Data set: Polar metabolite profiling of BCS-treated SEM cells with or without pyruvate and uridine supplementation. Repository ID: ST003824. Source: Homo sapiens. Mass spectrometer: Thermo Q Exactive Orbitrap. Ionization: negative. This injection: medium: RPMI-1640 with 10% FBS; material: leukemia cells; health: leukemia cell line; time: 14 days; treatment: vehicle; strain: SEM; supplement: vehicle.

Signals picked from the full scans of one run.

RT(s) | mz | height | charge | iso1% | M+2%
787 | 229.959 | 1.8e5 | - | - | -
787 | 189.004 | 1.2e6 | 1 | 6 | -
787 | 312.849 | 6.2e4 | - | - | -
789 | 316.847 | 8.2e4 | - | - | -
789 | 208.976 | 5.9e4 | - | - | -
790 | 347.026 | 3.5e5 | 1 | 12 | -
797 | 215.997 | 8.5e4 | - | - | -
801 | 136.965 | 8.5e4 | - | - | -
801 | 337.041 | 5.7e4 | - | - | -
806 | 145.014 | 1.9e5 | - | - | -
806 | 242.176 | 6.4e4 | - | - | -
808 | 185.112 | 1.1e5 | - | - | -
809 | 112.988 | 2.0e5 | - | - | -
809 | 198.954 | 7.6e4 | - | - | -
811 | 115.076 | 6.1e5 | - | - | -
814 | 231.948 | 1.1e5 | - | - | -
814 | 232.925 | 6.7e4 | - | - | -
815 | 145.098 | 5.5e4 | - | - | -
817 | 153.112 | 1.2e5 | - | - | -
817 | 229.976 | 9.7e4 | - | - | -
817 | 427.054 | 5.7e4 | - | - | -
818 | 129.019 | 7.4e5 | - | - | -
820 | 345.058 | 8.0e4 | 1 | 12 | -
820 | 337.041 | 5.5e4 | - | - | -
820 | 356.976 | 5.5e4 | - | - | -
820 | 121.029 | 7.0e5 | - | - | -
820 | 158.127 | 1.2e5 | - | - | -
820 | 157.051 | 9.0e4 | - | - | -
820 | 386.009 | 6.4e4 | - | - | -
821 | 446.943 | 8.9e4 | - | - | -
821 | 240.051 | 8.0e5 | 1 | 10 | 2
821 | 115.076 | 7.1e5 | - | - | -
821 | 663.116 | 2.5e5 | 1 | 29 | -
821 | 216.051 | 2.2e5 | - | - | -
821 | 112.988 | 1.9e5 | - | - | -
821 | 447.942 | 1.9e5 | 1 | 15 | 42
821 | 364.027 | 1.8e5 | - | - | -
821 | 685.100 | 1.2e5 | 1 | 30 | -
821 | 146.046 | 8.6e4 | - | - | -
821 | 133.087 | 6.2e4 | - | - | -
821 | 440.010 | 5.7e4 | - | - | -
823 | 424.036 | 1.7e5 | 1 | 18 | -
823 | 445.941 | 1.5e5 | - | - | -
823 | 502.013 | 1.4e5 | 1 | 23 | 9
823 | 444.942 | 1.3e5 | - | - | -
823 | 441.943 | 1.3e5 | - | - | -
823 | 367.052 | 1.2e5 | - | - | -
823 | 284.041 | 8.2e4 | - | - | -
823 | 443.941 | 8.2e4 | - | - | -
823 | 342.045 | 7.8e5 | 1 | 12 | 3
823 | 110.025 | 3.8e5 | - | - | -
823 | 159.528 | 2.1e5 | - | - | -
823 | 358.019 | 1.0e5 | - | - | -
823 | 289.020 | 7.6e4 | - | - | -
823 | 390.981 | 6.0e4 | - | - | -
823 | 707.081 | 6.0e4 | - | - | -
823 | 172.062 | 5.7e4 | - | - | -
825 | 173.082 | 7.5e4 | - | - | -
825 | 516.967 | 5.9e4 | - | - | -
842 | 112.988 | 1.9e5 | - | - | -
843 | 131.083 | 5.0e5 | - | - | -
843 | 237.124 | 1.2e5 | - | - | -
845 | 235.079 | 8.7e4 | - | - | -
846 | 347.026 | 2.2e5 | - | - | -
846 | 178.060 | 1.0e5 | - | - | -
847 | 369.198 | 1.5e5 | - | - | -
848 | 129.019 | 7.7e5 | - | - | -
848 | 89.024 | 6.6e5 | - | - | -
848 | 131.083 | 5.3e5 | 1 | 6 | -
848 | 195.086 | 2.8e5 | 1 | 6 | -
848 | 138.093 | 1.6e5 | - | - | -
848 | 182.109 | 5.5e4 | - | - | -
849 | 379.207 | 1.1e5 | 1 | 10 | -
849 | 183.113 | 1.1e6 | - | - | -
849 | 205.095 | 1.3e5 | - | - | -
849 | 200.174 | 6.9e4 | - | - | -
849 | 156.078 | 6.1e4 | - | - | -
854 | 129.019 | 6.9e5 | - | - | -
854 | 556.974 | 5.8e4 | - | - | -
856 | 93.001 | 6.2e4 | - | - | -
863 | 442.932 | 7.1e4 | - | - | -
865 | 272.883 | 1.5e5 | - | - | -
865 | 195.906 | 7.5e4 | - | - | -
866 | 116.928 | 3.5e5 | - | - | -
868 | 194.906 | 4.6e5 | - | - | -
874 | 254.982 | 3.4e5 | 1 | 8 | 4
876 | 112.988 | 2.1e5 | - | - | -
880 | 519.049 | 5.7e4 | 1 | 21 | -
885 | 112.988 | 1.5e5 | - | - | -
887 | 115.076 | 6.8e5 | - | - | -
891 | 213.999 | 1.5e5 | - | - | -
893 | 121.029 | 6.3e5 | - | - | -
894 | 166.054 | 1.9e5 | - | - | -
898 | 129.019 | 6.1e5 | - | - | -
898 | 112.988 | 1.6e5 | - | - | -
902 | 129.019 | 5.6e5 | - | - | -
904 | 254.982 | 1.1e5 | - | - | -
909 | 152.035 | 6.5e4 | - | - | -
913 | 238.891 | 1.5e5 | - | - | -
915 | 213.981 | 3.3e5 | 1 | 7 | -
915 | 378.988 | 1.8e5 | - | - | -
915 | 426.955 | 1.0e5 | - | - | -
916 | 322.980 | 6.5e4 | - | - | -
917 | 258.921 | 1.1e5 | - | - | -
917 | 366.970 | 7.4e4 | 1 | 18 | 8
918 | 112.988 | 1.8e5 | - | - | -
919 | 432.942 | 9.6e4 | - | - | -
919 | 129.019 | 5.8e5 | - | - | -
919 | 167.976 | 8.7e4 | - | - | -
919 | 168.984 | 8.2e4 | - | - | -
919 | 212.973 | 8.1e4 | - | - | -
921 | 413.958 | 1.3e5 | - | - | -
924 | 115.076 | 6.8e5 | - | - | -
927 | 121.029 | 6.8e5 | - | - | -
932 | 99.009 | 3.2e5 | - | - | -
933 | 444.947 | 1.0e5 | - | - | -
933 | 141.002 | 1.4e5 | - | - | -
938 | 112.988 | 1.4e5 | - | - | -
940 | 135.945 | 1.0e5 | - | - | -
943 | 406.902 | 1.1e5 | - | - | -
943 | 351.003 | 7.3e4 | - | - | -
943 | 131.071 | 6.0e4 | - | - | -
944 | 121.029 | 6.6e5 | - | - | -
944 | 173.958 | 6.2e4 | - | - | -
951 | 129.019 | 5.2e5 | - | - | -
951 | 154.947 | 1.9e5 | - | - | -
955 | 364.991 | 6.6e4 | - | - | -
957 | 115.076 | 6.1e5 | - | - | -
957 | 129.019 | 5.3e5 | - | - | -
960 | 112.988 | 1.2e5 | - | - | -
961 | 363.977 | 1.5e5 | - | - | -
976 | 110.025 | 2.7e5 | - | - | -
979 | 129.019 | 5.1e5 | - | - | -
979 | 156.943 | 6.7e4 | - | - | -
980 | 172.958 | 5.4e5 | - | - | -
986 | 115.076 | 6.1e5 | - | - | -
986 | 232.925 | 1.0e5 | - | - | -
988 | 121.029 | 6.4e5 | - | - | -
988 | 112.988 | 1.3e5 | - | - | -
990 | 99.009 | 3.0e5 | - | - | -
993 | 250.948 | 1.2e5 | - | - | -
993 | 90.971 | 9.2e4 | - | - | -
994 | 112.988 | 1.0e5 | - | - | -
999 | 328.925 | 1.7e5 | - | - | -
1001 | 110.025 | 3.0e5 | - | - | -
1007 | 112.988 | 9.6e4 | - | - | -
1010 | 87.045 | 2.8e5 | - | - | -
1011 | 121.029 | 6.6e5 | - | - | -
1011 | 115.076 | 6.4e5 | - | - | -
1013 | 110.025 | 2.7e5 | - | - | -
1015 | 89.024 | 6.9e5 | 1 | 3 | -
1015 | 129.019 | 5.0e5 | - | - | -
1015 | 80.965 | 3.6e5 | - | - | -
1015 | 105.019 | 3.3e5 | - | - | -
1015 | 99.009 | 3.2e5 | 1 | 4 | -
1015 | 112.988 | 1.3e5 | - | - | -
1019 | 121.029 | 6.4e5 | - | - | -
1019 | 314.886 | 8.2e4 | - | - | -
1027 | 254.919 | 7.5e4 | - | - | -
1030 | 129.019 | 4.7e5 | - | - | -
1030 | 112.988 | 1.2e5 | - | - | -
1032 | 154.960 | 6.8e4 | - | - | -
1037 | 121.029 | 6.9e5 | - | - | -
1037 | 115.076 | 6.7e5 | - | - | -
1038 | 80.965 | 3.1e5 | - | - | -
1040 | 112.988 | 9.9e4 | - | - | -
1043 | 180.958 | 6.6e4 | - | - | -
1044 | 172.970 | 8.6e4 | - | - | -
1047 | 112.988 | 1.5e5 | - | - | -
1047 | 204.913 | 7.6e4 | - | - | -
1049 | 395.968 | 1.5e5 | - | - | -
1051 | 129.019 | 4.4e5 | - | - | -
1052 | 394.965 | 1.0e6 | - | - | -
1052 | 122.967 | 1.9e5 | - | - | -
1053 | 396.960 | 7.9e4 | - | - | -
1055 | 115.040 | 2.5e5 | - | - | -
1055 | 112.988 | 1.1e5 | - | - | -
1057 | 350.870 | 5.5e4 | - | - | -
1058 | 94.993 | 2.0e5 | - | - | -
1061 | 80.012 | 5.3e5 | - | - | -
1063 | 115.076 | 6.4e5 | - | - | -
1063 | 124.001 | 9.4e4 | - | - | -
1063 | 112.988 | 9.4e4 | - | - | -
1063 | 260.952 | 7.9e4 | - | - | -
1063 | 96.009 | 6.3e4 | - | - | -
1063 | 416.946 | 5.8e4 | - | - | -
1064 | 873.383 | 2.1e5 | - | - | -
1064 | 135.045 | 6.1e4 | - | - | -
1066 | 246.929 | 5.8e4 | - | - | -
1066 | 895.372 | 1.9e5 | - | - | -
1066 | 200.957 | 1.4e5 | - | - | -
1066 | 438.929 | 1.3e5 | - | - | -
1066 | 199.098 | 8.5e4 | - | - | -
1066 | 113.061 | 6.8e4 | - | - | -
1066 | 149.010 | 6.2e4 | - | - | -
1066 | 74.962 | 5.8e4 | - | - | -
1066 | 372.957 | 5.4e4 | - | - | -
1067 | 121.029 | 7.0e5 | - | - | -
1067 | 223.028 | 1.2e5 | - | - | -
1067 | 250.145 | 8.8e4 | - | - | -
